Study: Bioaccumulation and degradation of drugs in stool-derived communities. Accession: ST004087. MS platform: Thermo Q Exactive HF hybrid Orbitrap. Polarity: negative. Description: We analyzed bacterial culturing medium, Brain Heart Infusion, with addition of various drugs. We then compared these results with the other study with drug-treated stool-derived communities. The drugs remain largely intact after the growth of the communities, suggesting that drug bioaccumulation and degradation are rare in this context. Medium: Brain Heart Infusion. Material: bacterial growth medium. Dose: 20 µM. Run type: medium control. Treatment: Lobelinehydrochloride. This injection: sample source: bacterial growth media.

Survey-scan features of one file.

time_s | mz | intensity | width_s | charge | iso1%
65 | 215.103 | 6.3e5 | 8 | - | -
65 | 273.073 | 4.2e5 | 4 | - | -
65 | 185.006 | 3.0e5 | 6 | - | -
65 | 138.019 | 1.8e5 | 10 | - | -
65 | 425.241 | 1.4e6 | 10 | - | -
65 | 470.172 | 4.1e5 | 5 | - | -
65 | 365.097 | 3.7e5 | 5 | - | -
65 | 165.066 | 3.6e5 | 5 | - | -
65 | 388.188 | 2.9e5 | 3 | - | -
65 | 255.026 | 2.2e5 | 6 | - | -
65 | 279.018 | 1.8e5 | 10 | - | -
66 | 315.120 | 3.1e5 | 4 | - | -
66 | 535.187 | 2.1e5 | 3 | - | -
66 | 507.153 | 1.8e5 | 5 | - | -
66 | 181.098 | 5.3e5 | 5 | - | -
66 | 89.027 | 3.7e5 | 4 | - | -
66 | 566.283 | 2.3e5 | 4 | - | -
66 | 244.076 | 1.2e6 | 6 | - | -
66 | 117.026 | 4.6e5 | 5 | - | -
66 | 226.995 | 1.9e5 | 16 | - | -
66 | 333.018 | 1.8e5 | 6 | - | -
66 | 189.076 | 1.4e5 | 4 | - | -
67 | 212.104 | 6.6e5 | 6 | - | -
67 | 226.085 | 4.0e5 | 5 | - | -
67 | 325.013 | 3.3e5 | 5 | - | -
67 | 160.841 | 2.8e5 | 5 | - | -
67 | 433.176 | 2.6e5 | 5 | - | -
67 | 143.034 | 1.7e5 | 8 | - | -
67 | 350.149 | 1.5e5 | 8 | - | -
67 | 355.020 | 1.5e5 | 4 | - | -
67 | 173.003 | 1.5e5 | 4 | - | -
67 | 519.159 | 9.1e5 | 3 | 1 | 28
67 | 148.062 | 7.5e5 | 7 | - | -
67 | 283.130 | 3.0e5 | 10 | - | -
67 | 186.077 | 2.2e5 | 10 | - | -
67 | 472.187 | 2.2e5 | 4 | - | -
67 | 64.769 | 1.4e5 | 4 | - | -
67 | 64.769 | 1.4e5 | 4 | - | -
68 | 487.187 | 1.2e6 | 4 | 1 | 27
68 | 162.982 | 1.9e5 | 5 | - | -
68 | 96.959 | 1.8e5 | 10 | - | -
68 | 181.071 | 1.7e5 | 4 | - | -
68 | 295.052 | 1.7e5 | 8 | - | -
68 | 475.181 | 1.6e5 | 4 | - | -
68 | 101.024 | 6.9e5 | 9 | - | -
68 | 113.007 | 3.3e5 | 10 | - | -
68 | 320.099 | 3.2e5 | 8 | - | -
68 | 401.204 | 2.4e5 | 4 | - | -
68 | 228.100 | 2.2e5 | 8 | - | -
68 | 103.039 | 1.8e5 | 19 | - | -
68 | 137.024 | 1.8e5 | 5 | - | -
68 | 167.082 | 1.8e5 | 5 | - | -
68 | 317.135 | 1.7e5 | 4 | - | -
68 | 337.029 | 1.7e5 | 5 | - | -
68 | 104.034 | 1.6e5 | 5 | - | -
68 | 509.169 | 1.6e5 | 3 | - | -
68 | 372.214 | 1.5e5 | 5 | - | -
69 | 147.029 | 1.1e6 | 8 | - | -
69 | 203.997 | 7.6e5 | 5 | - | -
69 | 202.108 | 7.2e5 | 6 | - | -
69 | 179.038 | 3.7e5 | 9 | - | -
69 | 263.080 | 3.0e5 | 5 | - | -
69 | 142.050 | 2.6e5 | 10 | - | -
69 | 378.161 | 2.2e5 | 16 | - | -
69 | 248.078 | 2.1e5 | 8 | - | -
69 | 256.119 | 2.0e5 | 8 | - | -
69 | 377.168 | 1.8e5 | 9 | - | -
69 | 325.141 | 1.4e5 | 13 | - | -
69 | 295.130 | 1.4e5 | 5 | - | -
69 | 200.093 | 1.3e5 | 8 | - | -
69 | 131.071 | 1.3e5 | 35 | - | -
69 | 265.068 | 1.3e5 | 5 | - | -
69 | 455.215 | 1.2e6 | 4 | 1 | 24
69 | 290.034 | 5.0e5 | 5 | - | -
69 | 152.035 | 3.9e5 | 9 | - | -
69 | 316.065 | 2.5e5 | 5 | - | -
69 | 169.061 | 1.8e5 | 6 | - | -
69 | 117.015 | 6.2e5 | 3 | - | -
69 | 238.049 | 2.6e5 | 9 | - | -
70 | 174.077 | 1.1e6 | 5 | 1 | 11
70 | 254.103 | 1.6e5 | 5 | - | -
70 | 168.066 | 9.1e5 | 8 | - | -
70 | 61.987 | 5.1e5 | 2 | - | -
70 | 196.072 | 2.1e5 | 6 | - | -
70 | 502.231 | 2.0e5 | 10 | - | -
70 | 201.051 | 1.6e5 | 6 | - | -
70 | 227.162 | 1.5e5 | 3 | - | -
70 | 399.049 | 1.4e5 | 5 | - | -
71 | 230.067 | 4.7e5 | 9 | - | -
71 | 182.093 | 3.4e5 | 7 | - | -
71 | 403.184 | 2.0e5 | 9 | - | -
71 | 210.088 | 1.7e5 | 7 | - | -
71 | 235.926 | 1.6e5 | 32 | - | -
71 | 126.055 | 1.4e5 | 5 | - | -
71 | 314.115 | 1.3e5 | 6 | - | -
71 | 335.092 | 3.0e5 | 10 | - | -
71 | 296.125 | 2.0e5 | 9 | - | -
71 | 525.211 | 1.4e5 | 5 | - | -
71 | 376.165 | 5.7e5 | 17 | - | -
71 | 362.111 | 1.4e5 | 9 | - | -
